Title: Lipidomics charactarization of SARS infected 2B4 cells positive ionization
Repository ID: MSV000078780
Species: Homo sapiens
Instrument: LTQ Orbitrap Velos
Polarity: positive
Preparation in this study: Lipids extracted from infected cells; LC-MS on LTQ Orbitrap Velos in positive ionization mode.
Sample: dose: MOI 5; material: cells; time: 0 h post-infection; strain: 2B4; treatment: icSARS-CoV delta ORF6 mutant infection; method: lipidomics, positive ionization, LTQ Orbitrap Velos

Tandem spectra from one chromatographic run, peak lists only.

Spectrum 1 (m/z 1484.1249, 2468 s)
692.5860[764]|706.6252[98]|716.5856[90]|717.6135[183]|718.6033[649]|766.5986[558]|767.5995[215]|768.7017[133]|780.6536[75]|792.6454[1000]|806.7555[170]|949.7133[67]|975.7745[68]|1425.1136[107]

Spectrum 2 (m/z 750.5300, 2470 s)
184.0133[25]|266.2445[25]|267.2446[28]|364.2665[744]|365.2389[1000]|366.2202[484]|366.8406[26]|385.2558[197]|386.2617[383]|387.2481[299]|390.2655[30]|391.2668[20]|609.5292[97]|732.5606[353]

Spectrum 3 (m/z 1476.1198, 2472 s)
692.5795[1000]|706.5948[134]|717.5880[69]|718.5837[448]|732.6050[71]|758.5702[307]|759.6215[103]|760.6110[100]|772.6260[85]|784.6045[860]|798.5808[177]|941.7096[54]|967.6517[102]|1417.0966[124]

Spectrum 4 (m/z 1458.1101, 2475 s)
690.6414[18]|691.5679[26]|692.5880[1000]|706.5931[105]|716.6625[29]|742.7058[23]|766.5958[772]|767.7464[44]|768.6606[22]|777.7433[14]|780.6516[140]|875.6434[40]|949.7483[119]|1399.1893[60]

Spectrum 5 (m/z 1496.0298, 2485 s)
703.6021[264]|704.6564[603]|716.5704[238]|730.5914[794]|748.7721[283]|749.6577[214]|766.5428[865]|780.7087[418]|790.7760[237]|792.6595[1000]|806.5333[470]|975.6328[226]|976.7897[589]|1437.2522[303]

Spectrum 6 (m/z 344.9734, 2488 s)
120.8861[84]|233.0776[998]|270.3062[96]|271.3389[53]|284.1364[61]|289.1737[387]|298.3281[272]|299.1746[76]|301.0237[81]|313.2599[923]|317.1930[70]|327.1356[1000]|328.3475[193]|329.0380[149]

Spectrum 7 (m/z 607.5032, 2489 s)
169.1053[21]|239.1335[21]|261.2002[31]|267.2611[23]|277.2306[37]|279.2387[776]|291.1820[31]|293.1803[24]|309.1513[43]|495.2707[102]|533.5524[20]|551.3499[1000]|552.4016[60]|589.5184[115]

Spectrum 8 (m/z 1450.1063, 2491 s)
692.5932[961]|706.6959[152]|716.6876[78]|717.6012[98]|718.6085[1000]|732.5747[797]|733.5916[112]|734.6935[118]|746.6113[171]|758.6235[606]|772.6686[120]|915.6838[88]|941.6886[98]|1391.1498[98]

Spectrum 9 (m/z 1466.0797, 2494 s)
692.6950[341]|693.5830[364]|718.6116[789]|719.6819[1000]|720.6244[849]|732.6880[509]|733.7036[527]|734.6382[438]|746.6217[692]|747.6122[789]|748.6465[568]|773.6190[313]|774.7629[281]|1407.1400[361]

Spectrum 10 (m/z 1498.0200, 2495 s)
692.7129[34]|706.6027[150]|716.6780[150]|732.5980[750]|746.6435[87]|766.5812[1000]|780.7148[131]|782.6309[103]|792.7183[231]|796.7076[32]|806.7183[80]|915.7560[61]|949.7211[53]|1439.1775[68]

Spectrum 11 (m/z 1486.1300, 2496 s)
692.5513[416]|693.5887[406]|694.5814[214]|718.5980[1000]|719.6040[899]|720.6068[689]|766.5952[640]|767.6096[705]|768.6041[895]|782.6859[166]|792.5875[226]|793.6187[425]|794.6090[424]|1427.1615[217]

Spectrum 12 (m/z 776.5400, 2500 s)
184.0071[34]|292.2629[15]|293.2790[19]|385.2663[173]|386.2678[324]|387.2845[223]|390.2734[686]|391.2748[1000]|392.2687[523]|577.5084[21]|591.6638[34]|635.5583[71]|757.5551[30]|758.5597[306]

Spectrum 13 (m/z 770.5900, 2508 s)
184.0164[645]|184.9945[160]|186.0046[55]|386.2254[51]|487.2303[19]|505.2341[39]|629.5325[253]|647.5449[96]|710.4996[16]|711.5012[25]|727.4787[1000]|728.2284[35]|770.6008[28]

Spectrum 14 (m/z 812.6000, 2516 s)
184.0117[1000]|184.9965[202]|186.0295[71]|207.9321[15]|341.3198[11]|605.6268[15]|627.5661[681]|671.5284[25]|714.6835[16]|725.5948[16]|753.6154[64]|769.5526[37]|794.6090[21]

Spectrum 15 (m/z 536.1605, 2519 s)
149.0437[457]|167.0542[125]|221.0825[105]|223.0618[93]|239.0932[48]|281.0491[657]|299.0595[1000]|326.9625[30]|341.0152[86]|344.9736[242]|359.0257[146]|415.0332[385]|479.2674[174]|480.2701[64]

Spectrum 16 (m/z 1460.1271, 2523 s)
692.5894[371]|706.7164[55]|716.5833[58]|718.5952[1000]|732.6299[122]|742.6008[655]|743.5619[44]|744.6583[91]|756.6990[123]|768.6531[426]|782.6418[64]|901.6688[51]|925.6633[72]|1401.1346[93]

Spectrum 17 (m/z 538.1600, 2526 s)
149.0436[894]|151.0404[219]|167.0542[266]|281.0487[652]|282.0497[264]|283.0462[645]|299.0594[948]|300.0599[489]|301.0564[1000]|344.9720[144]|346.9712[449]|361.0227[163]|417.0310[389]|481.2735[150]

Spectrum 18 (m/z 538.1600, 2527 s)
281.0576[88]|282.0640[53]|283.0363[108]|481.3191[12]|504.1890[46]|505.1424[375]|519.6995[34]|520.5233[189]|521.1902[1000]

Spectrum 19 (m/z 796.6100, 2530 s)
184.0234[1000]|185.0200[214]|186.0135[52]|509.4006[10]|655.5576[52]|673.6161[10]|736.5197[11]|737.5970[12]|753.4922[104]

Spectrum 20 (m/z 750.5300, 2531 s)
266.2642[16]|267.2378[13]|361.2531[45]|364.2447[421]|365.2405[452]|366.2451[236]|385.2630[94]|386.2595[180]|387.2701[169]|388.2643[13]|390.2535[167]|609.5391[1000]|610.4183[18]|732.5549[196]

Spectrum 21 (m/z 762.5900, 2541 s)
184.0021[1000]|184.9998[268]|185.9951[111]|359.2968[17]|376.2150[34]|378.2310[57]|385.2784[20]|402.3633[12]|404.2579[79]|577.5499[134]|607.5692[17]|621.5140[30]|719.4459[21]|744.5408[37]

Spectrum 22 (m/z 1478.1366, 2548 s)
718.5924[1000]|719.5856[80]|720.5865[38]|732.5908[135]|734.5697[69]|744.6796[96]|746.5922[34]|758.6130[41]|759.6401[44]|760.5945[646]|761.6251[31]|774.6040[137]|943.7017[98]|1419.0962[66]

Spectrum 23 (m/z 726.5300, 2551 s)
266.2419[14]|267.2463[17]|270.2106[10]|361.2721[151]|362.2713[290]|363.2734[212]|364.2560[689]|365.2535[1000]|366.2567[549]|585.5464[35]|667.5251[38]|708.5704[334]

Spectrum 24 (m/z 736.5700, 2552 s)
184.0208[1000]|184.9953[332]|185.9975[143]|350.2233[34]|359.2453[236]|364.2787[18]|376.2269[31]|378.2659[720]|387.2603[13]|497.4514[14]|498.4197[11]|595.5341[16]|718.5518[121]

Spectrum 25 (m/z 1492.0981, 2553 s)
719.6172[71]|731.8531[52]|732.5826[1000]|733.6345[56]|734.5886[400]|746.5994[209]|748.6415[75]|758.6099[499]|760.6038[987]|772.5569[115]|773.6655[62]|774.6787[180]|943.5919[94]|1433.1769[115]

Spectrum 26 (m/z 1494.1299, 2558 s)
732.6195[15]|733.8100[45]|734.6005[892]|735.5526[23]|748.6527[133]|759.7723[15]|760.6216[1000]|761.6162[62]|762.7340[20]|774.6257[153]|819.7488[11]|917.6289[55]|943.6451[53]|1435.1283[54]

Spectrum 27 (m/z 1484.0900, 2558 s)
690.6678[116]|716.5889[697]|718.6793[660]|720.3615[96]|730.7065[150]|732.6827[213]|742.6907[436]|756.7764[97]|766.6442[671]|768.6060[1000]|782.6359[109]|794.6499[529]|795.3176[148]|925.6376[92]

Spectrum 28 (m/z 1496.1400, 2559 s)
734.6085[484]|735.6021[849]|736.5930[448]|748.7045[76]|749.6364[119]|750.6019[73]|760.6191[503]|761.6169[1000]|762.5995[575]|774.6396[87]|775.6345[124]|776.6183[67]|945.7544[48]|1437.1438[85]

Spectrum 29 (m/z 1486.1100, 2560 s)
692.5985[83]|718.6483[865]|719.5875[44]|732.7214[146]|742.6409[118]|744.0073[50]|744.6428[162]|768.6316[1000]|769.7429[56]|782.6916[158]|794.6907[140]|901.6877[67]|951.7744[80]|1427.2200[90]

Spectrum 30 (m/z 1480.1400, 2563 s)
718.6250[604]|719.6239[1000]|720.5991[639]|734.6201[355]|735.6136[194]|736.6003[120]|744.6538[192]|745.6260[343]|746.6327[390]|760.6360[554]|761.6253[741]|762.6189[408]|775.6425[153]|1421.1652[142]

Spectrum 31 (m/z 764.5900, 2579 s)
124.9987[21]|184.0719[1000]|185.0754[417]|186.0762[430]|187.0797[101]|188.0799[16]

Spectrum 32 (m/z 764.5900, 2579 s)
184.0165[1000]|185.0054[524]|186.0191[553]|187.0173[140]|188.0620[29]|378.3358[13]|499.4394[10]|507.3488[14]|609.6849[12]|623.5403[55]|705.5766[69]|721.4230[21]|746.5770[14]

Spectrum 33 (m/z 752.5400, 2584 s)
361.2594[119]|362.2629[245]|363.2646[154]|364.2457[499]|365.2461[667]|366.2464[344]|387.3024[150]|388.2858[304]|389.2926[228]|390.2752[632]|391.2644[1000]|392.2681[555]|611.5570[141]|734.5797[573]

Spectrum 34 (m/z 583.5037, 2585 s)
203.1271[83]|261.2634[42]|267.2167[74]|269.1876[195]|271.1931[61]|277.2058[74]|279.2229[1000]|285.1472[139]|287.1703[58]|425.4182[66]|491.4792[188]|509.5377[67]|527.3889[439]|565.5147[302]

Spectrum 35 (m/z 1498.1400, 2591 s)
734.6162[223]|735.5990[650]|736.6013[819]|737.6112[615]|738.5805[249]|750.6432[127]|760.6219[189]|761.6260[639]|762.6404[1000]|763.6111[761]|764.5948[228]|776.7155[153]|777.6498[121]|1439.1295[144]

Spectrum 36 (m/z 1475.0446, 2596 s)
704.6699[196]|707.5116[289]|731.7568[618]|733.6902[311]|744.6042[1000]|745.7070[307]|758.6738[243]|761.6683[325]|768.6732[184]|769.6489[212]|770.7478[443]|772.6151[198]|927.6639[755]|1416.2279[193]

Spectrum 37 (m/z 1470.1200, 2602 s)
707.6152[23]|709.6813[13]|734.6149[571]|735.6135[1000]|736.6476[582]|737.5508[17]|748.6082[79]|749.6204[160]|750.6725[102]|763.6045[26]|917.6394[20]|918.7723[57]|919.7650[53]|1411.2642[53]

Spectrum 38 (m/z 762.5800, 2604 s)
184.0360[1000]|185.0025[298]|186.0118[110]|498.3677[12]

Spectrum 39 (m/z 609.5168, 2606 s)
203.0939[45]|261.2949[48]|269.2499[59]|277.2039[73]|279.2471[1000]|285.2485[45]|287.2798[61]|305.2442[249]|311.2406[64]|355.0817[293]|517.6049[58]|535.4440[47]|553.3782[124]|591.5317[394]

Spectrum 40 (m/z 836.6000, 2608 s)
183.9932[1000]|184.9959[109]|186.0741[26]|651.5535[316]|761.6201[11]

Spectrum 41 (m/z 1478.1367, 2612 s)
692.5812[40]|717.6409[32]|718.6006[1000]|732.5667[125]|734.6043[74]|744.6190[146]|760.5955[661]|761.6299[60]|762.6011[36]|774.6145[113]|786.7168[28]|901.7008[27]|943.6475[82]|1419.1155[65]

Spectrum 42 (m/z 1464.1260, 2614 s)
703.6355[116]|704.5920[859]|705.2770[26]|718.5941[130]|730.6388[79]|734.6401[112]|760.6045[1000]|761.6757[146]|774.6917[168]|775.6663[34]|887.7107[68]|943.7280[285]|944.7307[216]|1405.1487[53]

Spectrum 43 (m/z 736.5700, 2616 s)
184.0415[1000]|185.0219[314]|186.0114[131]|378.3507[21]|497.3338[13]|498.4000[11]

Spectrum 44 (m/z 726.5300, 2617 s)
266.2354[15]|267.2473[14]|337.2598[74]|361.2480[157]|362.2633[288]|363.2631[221]|364.2473[712]|365.2487[1000]|366.2409[531]|390.2639[354]|546.5491[24]|585.5377[722]|667.4981[25]|708.5591[374]

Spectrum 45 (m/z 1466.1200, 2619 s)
704.6329[79]|705.6510[171]|706.5958[984]|720.5822[175]|732.5958[200]|734.6431[248]|746.7336[55]|760.6285[1000]|761.6164[254]|762.6608[120]|774.6843[187]|943.6824[169]|944.7675[132]|1407.1357[91]

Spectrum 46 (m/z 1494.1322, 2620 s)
732.6426[12]|733.8048[33]|734.6162[857]|735.2401[37]|748.6121[127]|760.6373[1000]|761.6479[25]|774.6518[140]|819.7256[15]|917.7008[58]|943.6545[50]|1435.2103[49]

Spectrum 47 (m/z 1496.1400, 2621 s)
734.5953[542]|735.5938[875]|736.5958[502]|748.5957[84]|749.5815[157]|750.6234[64]|760.6099[539]|761.5934[1000]|762.6080[591]|774.6431[83]|775.5975[136]|776.7021[106]|918.7397[59]|1437.1937[99]

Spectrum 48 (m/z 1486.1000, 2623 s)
716.7782[82]|718.5764[1000]|726.6203[122]|742.7158[82]|744.7518[172]|768.8069[498]|770.1252[191]|780.5754[131]|782.6472[195]|794.8755[205]|795.7278[162]|801.6709[166]|903.7443[89]|1467.8256[118]

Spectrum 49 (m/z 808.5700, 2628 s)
184.0085[273]|185.0112[13]|625.5457[175]|749.5240[1000]|750.5417[19]

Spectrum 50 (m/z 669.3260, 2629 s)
277.2498[90]|295.2718[847]|339.9772[269]|613.4077[42]|650.0200[12]|650.8654[28]|652.2570[1000]|652.9739[20]

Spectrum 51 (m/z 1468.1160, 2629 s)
706.6730[59]|707.6611[113]|708.6643[51]|733.6937[36]|734.6035[1000]|735.8204[24]|748.5699[127]|760.6338[68]|761.6031[97]|762.6140[82]|775.7250[18]|917.7562[66]|945.7555[22]|1409.1475[31]

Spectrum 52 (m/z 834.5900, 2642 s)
184.0106[1000]|184.8217[33]|524.3646[16]|550.3176[21]|649.6076[45]|650.5762[20]|651.5976[21]|773.6677[11]|774.5438[144]|775.5499[131]|776.5394[16]

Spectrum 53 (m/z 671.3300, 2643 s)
181.1797[13]|277.2661[72]|278.2546[16]|295.2722[551]|296.2858[233]|297.2436[197]|340.0786[129]|341.0587[66]|342.0190[188]|419.2392[13]|615.1976[30]|652.2107[22]|653.6590[171]|654.3325[1000]

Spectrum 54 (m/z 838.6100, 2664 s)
183.9885[1000]|184.9831[205]|186.0842[50]|525.3693[11]|653.5620[281]|654.4586[10]

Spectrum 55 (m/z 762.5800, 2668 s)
184.0131[1000]|184.9953[311]|186.0275[112]|378.2543[142]|385.3256[56]|497.4205[11]|744.5528[27]

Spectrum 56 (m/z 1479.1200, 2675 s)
692.6205[61]|718.6014[1000]|719.5809[914]|732.6464[114]|733.6492[155]|744.8047[83]|745.7574[63]|760.6219[647]|761.6212[792]|774.6228[122]|775.7000[142]|943.7212[59]|944.6842[104]|1420.1770[95]

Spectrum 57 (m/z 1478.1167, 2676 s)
692.7083[75]|717.5841[38]|718.5935[1000]|732.6240[154]|734.6677[50]|744.6263[122]|746.7050[35]|760.6054[720]|761.6124[49]|774.6165[109]|786.7252[70]|901.7361[38]|943.6836[88]|1419.2092[48]

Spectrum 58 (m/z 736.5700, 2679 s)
184.0276[1000]|185.0267[308]|186.0161[133]|359.3065[12]|376.2402[12]|378.3574[39]|497.3881[10]|718.5334[16]

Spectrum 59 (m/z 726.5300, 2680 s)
337.2551[226]|361.2849[76]|362.2831[127]|363.2838[139]|364.2508[426]|365.2503[437]|366.2413[222]|388.2550[137]|390.2623[1000]|390.8925[31]|585.5350[994]|586.1615[40]|667.5242[30]|708.5703[300]

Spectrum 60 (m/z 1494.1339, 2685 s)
732.5732[50]|733.6157[122]|734.5901[871]|735.6548[19]|747.6389[29]|748.6954[137]|760.6198[1000]|761.6547[109]|762.7102[77]|774.6265[134]|845.7058[20]|917.7523[53]|943.8152[71]|1435.1063[47]

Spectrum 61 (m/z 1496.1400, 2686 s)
734.6287[538]|735.6039[881]|736.6079[444]|748.6023[118]|749.7286[135]|750.7071[73]|760.6399[566]|761.6337[1000]|762.6379[575]|774.6346[69]|775.6689[152]|776.6434[109]|944.7661[57]|1437.1766[91]

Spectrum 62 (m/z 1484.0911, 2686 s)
690.6528[214]|716.6460[276]|718.6448[237]|734.8076[489]|735.6815[804]|736.7365[875]|748.6534[563]|749.7225[1000]|750.7350[517]|763.7248[225]|764.7809[304]|768.5730[343]|780.6910[386]|794.6172[354]

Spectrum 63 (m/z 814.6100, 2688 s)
184.0076[1000]|184.9936[264]|186.0082[85]|629.5928[133]|673.5584[450]|674.5235[17]|691.5512[41]|755.5355[79]|771.5277[569]|772.4642[15]

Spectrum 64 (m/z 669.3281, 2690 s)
125.1528[10]|165.1964[13]|181.2223[12]|277.2422[94]|295.2613[832]|339.9735[244]|652.2614[1000]

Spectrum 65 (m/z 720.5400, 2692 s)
184.0209[172]|185.0240[22]|577.6017[99]|578.6030[149]|579.5461[1000]|580.1588[49]

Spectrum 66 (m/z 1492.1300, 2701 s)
706.6012[145]|732.6315[1000]|734.6519[60]|746.6503[119]|758.6099[74]|760.6146[797]|761.4037[41]|774.6927[149]|786.6210[125]|800.6556[25]|915.6880[47]|943.7031[79]|969.7494[20]|1433.1646[65]

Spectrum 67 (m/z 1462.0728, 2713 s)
577.6824[271]|603.6536[258]|704.4980[247]|716.5361[265]|718.7453[376]|730.6903[291]|732.7577[502]|744.6495[1000]|746.7695[230]|758.7494[339]|760.7120[474]|770.7521[271]|884.9187[330]|885.7627[354]

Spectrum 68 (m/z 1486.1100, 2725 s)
690.7600[190]|692.7810[300]|716.6912[279]|718.6561[1000]|720.4777[214]|736.6284[179]|742.6755[136]|744.5062[202]|768.6077[792]|769.6963[143]|770.6983[472]|794.6920[594]|796.7223[143]|1427.2704[366]

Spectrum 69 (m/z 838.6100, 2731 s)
184.0168[1000]|185.0326[203]|186.0359[45]|262.0671[19]|525.3830[10]|627.5818[15]|652.7444[13]|653.5724[411]|654.5811[14]

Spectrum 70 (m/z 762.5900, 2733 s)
184.0451[1000]|185.0268[318]|186.0409[112]|378.2941[62]|385.2894[29]|497.4189[12]|577.6329[11]|744.6004[16]

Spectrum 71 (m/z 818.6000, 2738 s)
184.0192[1000]|184.8039[34]|508.4860[21]|550.3216[94]|552.4189[22]|619.6593[16]|633.6110[207]|635.5405[11]|677.6144[386]|758.5822[44]|759.5802[190]|760.6209[30]|774.6276[14]|800.7291[18]

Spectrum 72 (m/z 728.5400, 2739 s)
184.0174[14]|266.2741[14]|267.2852[18]|363.3285[143]|364.2783[829]|365.2637[1000]|366.2628[460]|390.3041[26]|391.2787[27]|392.3756[17]|587.5845[119]|669.5162[71]|710.5926[269]|711.6338[11]

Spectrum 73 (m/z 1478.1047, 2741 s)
692.7210[108]|718.6067[1000]|732.6248[146]|734.6992[78]|744.6331[118]|746.7277[47]|760.6356[765]|761.6479[72]|762.7323[44]|774.5707[125]|786.6753[96]|901.7654[45]|943.7800[100]|1419.1892[79]

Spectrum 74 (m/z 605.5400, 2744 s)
135.0434[69]|149.0387[70]|247.2186[205]|248.1870[73]|249.2052[73]|265.2078[1000]|266.2405[420]|267.2378[462]|321.2666[196]|322.2572[99]|323.2910[91]|341.3140[74]|531.5564[222]|549.4317[192]

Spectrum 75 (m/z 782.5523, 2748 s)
184.0125[901]|496.3547[13]|526.2856[11]|577.5045[12]|599.5140[190]|627.5404[38]|641.5724[86]|722.6689[25]|723.4957[1000]|724.2755[40]

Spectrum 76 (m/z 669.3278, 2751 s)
277.3153[82]|283.2253[12]|295.2380[730]|339.9762[256]|544.5461[12]|545.5219[14]|557.4351[29]|613.4244[336]|614.1166[13]|650.8445[37]|652.2393[1000]

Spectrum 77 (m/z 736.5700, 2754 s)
124.9991[12]|184.0718[1000]|185.0754[254]|186.0760[113]

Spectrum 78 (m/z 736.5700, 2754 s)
184.0274[1000]|185.0015[340]|186.0030[138]|359.2950[19]|376.3499[20]|378.2370[65]|479.5009[10]|498.4354[13]|693.5926[28]|718.4958[30]|719.5943[11]

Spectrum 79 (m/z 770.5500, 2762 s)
184.0349[146]|627.6073[82]|628.6372[172]|629.5719[1000]|630.3334[37]

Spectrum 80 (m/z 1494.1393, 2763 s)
732.6324[79]|733.6321[167]|734.5976[887]|735.5416[25]|748.6198[127]|760.6212[1000]|761.6219[165]|762.6986[69]|774.7079[147]|775.6190[39]|917.7556[54]|943.6527[103]|944.7758[45]|1435.1129[75]

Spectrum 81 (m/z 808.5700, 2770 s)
184.0220[968]|184.8891[42]|496.4843[12]|623.5873[15]|625.6379[171]|653.5811[67]|667.6287[25]|749.5302[1000]|750.5052[36]

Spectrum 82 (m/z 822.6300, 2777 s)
184.0311[1000]|185.0088[56]|185.9984[16]|508.4415[23]|637.5540[26]|639.6213[48]|680.6418[15]|681.5833[125]|763.5513[136]|764.6423[13]|804.4250[22]

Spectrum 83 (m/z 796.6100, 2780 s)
184.0469[698]|185.0469[33]|613.5917[20]|653.6154[70]|654.6154[117]|655.6299[1000]|737.5566[118]

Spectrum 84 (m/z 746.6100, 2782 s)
184.0282[1000]|185.0193[147]|186.0225[47]|481.3340[10]|504.3793[13]|505.3809[27]|506.3732[20]|603.5883[20]|604.5986[33]|605.5789[283]|703.4964[45]|746.6019[12]

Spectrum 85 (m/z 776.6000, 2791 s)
184.0471[1000]|185.0406[272]|186.0181[102]|364.2922[19]|385.2670[45]|387.2955[170]|390.2862[463]|391.3219[27]|392.2920[131]|418.3109[38]|577.6296[18]|591.6627[25]|635.6543[32]|758.5880[92]

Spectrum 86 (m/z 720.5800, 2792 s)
184.0301[1000]|185.0315[187]|186.0287[69]|280.3037[23]|478.3527[12]|479.3198[26]|480.3506[33]|482.4427[11]|577.5538[19]|578.6166[28]|579.5572[212]

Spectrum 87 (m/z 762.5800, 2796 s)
184.0197[1000]|185.0069[292]|186.0137[109]|378.2691[39]|385.2476[13]|498.4576[11]|505.4237[10]|577.5544[18]

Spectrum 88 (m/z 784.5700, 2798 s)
184.0174[1000]|184.9782[50]|599.5413[16]|600.5181[51]|601.5565[26]|627.6064[13]|628.5944[41]|629.5865[137]|643.5829[13]|723.5256[29]|724.5402[329]|725.5054[147]

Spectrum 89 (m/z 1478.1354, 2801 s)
718.5983[908]|719.4685[32]|732.6020[119]|733.6685[29]|734.6026[171]|744.6299[197]|746.6814[39]|758.6955[44]|759.9659[25]|760.6182[1000]|774.6184[167]|901.7578[40]|943.7677[107]|1419.1042[45]

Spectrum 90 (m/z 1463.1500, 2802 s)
718.5627[929]|719.5762[821]|732.5262[131]|733.5499[127]|744.5894[949]|745.5928[1000]|758.5869[123]|759.7293[129]|901.6866[84]|902.6753[65]|927.7163[86]|928.7700[89]|943.6533[54]|1404.1421[86]

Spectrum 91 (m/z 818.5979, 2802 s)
183.9851[1000]|508.4281[41]|550.3277[158]|633.5969[122]|676.6741[17]|677.5574[87]|758.5638[19]|759.5538[257]|760.5387[28]|774.5145[23]|775.6563[18]|800.6630[13]
